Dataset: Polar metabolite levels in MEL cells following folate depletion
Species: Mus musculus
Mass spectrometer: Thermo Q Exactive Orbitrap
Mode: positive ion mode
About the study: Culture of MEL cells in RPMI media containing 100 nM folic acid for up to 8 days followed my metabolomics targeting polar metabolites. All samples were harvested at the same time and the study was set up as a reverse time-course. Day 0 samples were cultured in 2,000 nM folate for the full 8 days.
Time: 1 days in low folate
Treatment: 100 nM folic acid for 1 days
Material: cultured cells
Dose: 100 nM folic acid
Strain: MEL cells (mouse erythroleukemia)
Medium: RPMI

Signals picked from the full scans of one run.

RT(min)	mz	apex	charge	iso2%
0.12	74.096	8.4e6	-	-
0.16	74.096	1.0e7	-	-
0.26	74.096	7.3e6	-	-
0.34	130.159	2.2e6	-	-
0.41	74.096	5.0e6	-	-
0.81	130.159	3.1e6	-	-
1.58	838.558	3.0e6	1	-
1.58	339.289	2.6e6	1	4
1.58	385.273	2.6e6	1	3
1.58	836.542	1.7e6	1	-
1.58	884.542	1.6e6	1	-
1.58	577.519	1.5e6	1	-
1.58	812.543	9.5e5	-	-
1.60	790.535	1.8e6	1	-
1.60	810.529	1.6e6	1	-
1.60	902.393	1.5e6	1	18
1.60	902.575	1.4e6	1	-
1.60	904.589	1.3e6	1	-
1.60	930.425	1.1e6	1	-
1.60	625.518	1.1e6	-	-
1.60	885.366	1.0e6	1	-
1.60	834.529	1.0e6	1	-
1.60	627.533	1.0e6	1	-
1.60	762.529	9.6e5	1	-
1.60	880.587	8.6e5	-	-
1.60	784.513	8.6e5	-	-
1.60	808.512	8.4e5	1	-
1.60	786.524	7.9e5	-	-
1.62	832.584	9.1e6	1	-
1.62	87.399	3.3e6	-	-
1.62	764.520	2.6e6	1	-
1.62	750.539	1.4e6	1	-
1.62	724.526	1.2e6	1	-
1.62	792.551	1.2e6	1	-
1.62	818.604	1.1e6	1	-
1.62	856.582	1.1e6	1	-
1.62	760.510	1.0e6	-	-
1.62	536.165	9.3e5	1	38
1.62	767.575	9.2e5	-	-
1.62	82.955	9.1e5	-	-
1.62	84.283	8.6e5	-	-
1.62	860.614	7.9e5	-	-
1.62	610.183	7.7e5	1	-
1.65	786.599	7.6e7	1	17
1.65	808.583	1.6e7	1	-
1.65	391.284	1.5e7	1	-
1.65	782.568	1.3e7	1	-
1.65	806.568	1.1e7	1	-
1.65	436.341	9.5e6	1	4
1.65	834.599	8.1e6	1	26
1.65	810.598	7.7e6	1	-
1.65	770.603	7.2e6	1	-
1.65	780.552	7.0e6	1	-
1.65	744.553	5.1e6	-	-
1.65	768.588	5.1e6	1	-
1.65	766.535	4.9e6	1	-
1.65	794.603	4.5e6	-	-
1.65	812.614	3.7e6	1	-
1.65	740.522	3.6e6	1	-
1.65	792.588	2.7e6	1	-
1.65	742.574	2.4e6	1	-
1.65	804.553	2.4e6	1	-
1.65	768.550	2.0e6	-	-
1.65	738.506	2.0e6	1	-
1.65	778.537	2.0e6	1	-
1.65	84.396	2.0e6	-	-
1.65	796.619	2.0e6	1	29
1.65	830.568	1.8e6	1	-
1.65	820.618	1.7e6	1	-
1.65	87.511	1.6e6	-	-
1.65	728.521	1.3e6	1	-
1.65	87.175	1.0e6	-	-
1.65	802.593	9.4e5	-	-
1.65	78.279	9.3e5	-	-
1.65	854.568	9.0e5	1	-
1.65	794.566	7.9e5	-	-
1.67	732.553	9.7e7	1	13
1.67	758.568	9.1e7	1	-
1.67	784.583	2.5e7	1	-
1.67	730.537	2.2e7	1	-
1.67	744.589	1.5e7	1	-
1.67	756.552	1.1e7	1	-
1.67	746.568	1.0e7	1	-
1.67	772.583	8.5e6	1	29
1.67	678.505	6.5e6	1	8
1.67	754.536	3.0e6	1	-
1.67	84.620	2.2e6	-	-
1.67	766.572	2.0e6	-	-
1.67	149.023	1.9e6	-	-
1.67	716.521	1.5e6	1	-
1.67	770.567	1.5e6	1	-
1.67	800.614	1.2e6	1	-
1.67	693.561	1.1e6	-	-
1.70	760.583	1.1e8	1	12
1.70	746.604	3.0e7	1	11
1.70	704.521	2.1e7	1	-
1.70	718.573	1.9e7	1	14
1.70	706.537	1.2e7	1	11
1.70	772.619	1.1e7	1	25
1.70	84.509	4.9e6	-	-
1.70	718.537	4.5e6	1	-
1.70	399.250	4.4e6	-	-
1.70	776.579	2.9e6	1	17
1.70	814.630	2.8e6	1	-
1.70	716.558	2.3e6	1	-
1.70	745.556	2.3e6	-	-
1.70	81.506	2.0e6	-	-
1.70	676.489	1.9e6	-	-
1.70	702.506	1.8e6	1	-
1.70	795.607	1.8e6	-	-
1.70	444.308	1.3e6	-	-
1.70	82.955	1.3e6	-	-
1.70	748.546	1.3e6	1	-
1.70	690.506	1.1e6	-	-
1.70	692.521	1.0e6	-	-
1.70	774.561	9.7e5	1	-
1.70	78.279	8.9e5	-	-
1.72	692.557	2.6e6	-	-
1.72	690.541	1.8e6	-	-
1.72	676.454	1.1e6	1	-
1.72	752.519	9.6e5	-	-
1.72	769.554	9.5e5	-	-
1.72	701.557	8.9e5	-	-
1.74	650.438	2.0e6	1	-
1.74	400.253	1.1e6	1	-
1.74	434.383	9.5e5	-	-
1.74	462.415	8.7e5	1	-
1.75	393.285	3.3e7	1	3
1.77	421.317	1.6e7	1	4
1.77	376.259	6.2e6	1	5
1.77	436.399	3.9e6	1	5
1.77	408.368	3.2e6	1	4
1.77	449.348	2.6e6	1	3
1.77	703.573	2.4e6	-	-
1.77	391.341	1.5e6	-	-
1.80	327.007	8.8e5	1	107
1.84	84.507	1.2e6	-	-
1.84	299.161	9.0e5	1	-
1.84	87.398	8.3e5	-	-
1.86	228.149	1.2e6	-	-
1.86	811.665	9.3e5	-	-
1.87	524.371	4.4e6	1	6
1.87	498.345	8.2e5	1	-
1.89	496.339	1.6e7	-	-
1.89	522.355	9.2e6	1	-
1.89	508.375	1.9e6	1	-
1.89	510.392	9.0e5	1	-
1.89	288.289	8.7e5	-	-
1.89	520.338	8.5e5	1	-
1.94	236.149	1.0e6	-	-
1.96	482.360	4.6e6	1	4
1.96	497.342	4.3e6	-	-
1.96	494.323	3.0e6	1	-
1.96	217.107	2.2e6	1	-
1.96	219.122	1.1e6	-	-
1.96	113.060	1.0e6	-	-
1.96	264.180	7.8e5	1	-
1.98	230.211	3.2e6	1	-
1.98	272.131	2.4e6	1	10
1.98	468.308	1.6e6	1	-
1.98	251.185	1.2e6	1	-
1.98	275.269	1.1e6	1	-
1.98	163.133	1.0e6	-	-
1.98	220.133	9.4e5	-	-
2.01	813.682	8.1e5	-	-
2.03	124.087	1.7e6	-	-
2.06	308.170	8.1e5	1	-
2.08	244.190	4.7e6	1	-
2.08	289.248	3.6e6	1	-
2.08	300.289	2.9e6	1	-
2.08	226.180	2.8e6	1	-
2.08	146.117	1.4e6	-	-
2.08	180.102	1.1e6	-	-
2.08	388.253	9.8e5	1	-
2.10	286.164	1.3e6	1	-
2.13	193.143	1.0e6	-	-
2.13	344.227	1.1e6	1	-
2.15	135.101	1.4e6	-	-
2.15	164.074	9.6e5	-	-
2.18	300.201	1.5e6	1	33
2.18	278.196	9.1e5	1	-
2.20	239.148	5.8e6	1	-
2.20	256.175	3.2e6	1	5
2.20	284.196	1.8e6	1	-
2.20	192.159	1.4e6	1	-
2.20	239.139	1.3e6	-	-
2.20	284.206	1.2e6	1	8
2.20	196.097	9.4e5	-	-
2.20	176.074	8.3e5	-	-
2.32	195.123	1.6e7	1	1
2.32	240.180	2.3e6	1	-
2.32	212.149	1.4e6	-	-
2.42	114.091	1.9e6	1	-
2.52	332.331	1.7e6	-	-
2.54	181.026	1.3e6	-	-
2.54	226.084	1.1e6	1	-
2.57	113.107	2.5e6	-	-
2.69	151.096	9.7e6	1	1
2.69	168.123	3.7e6	1	-
2.69	124.087	1.2e6	-	-
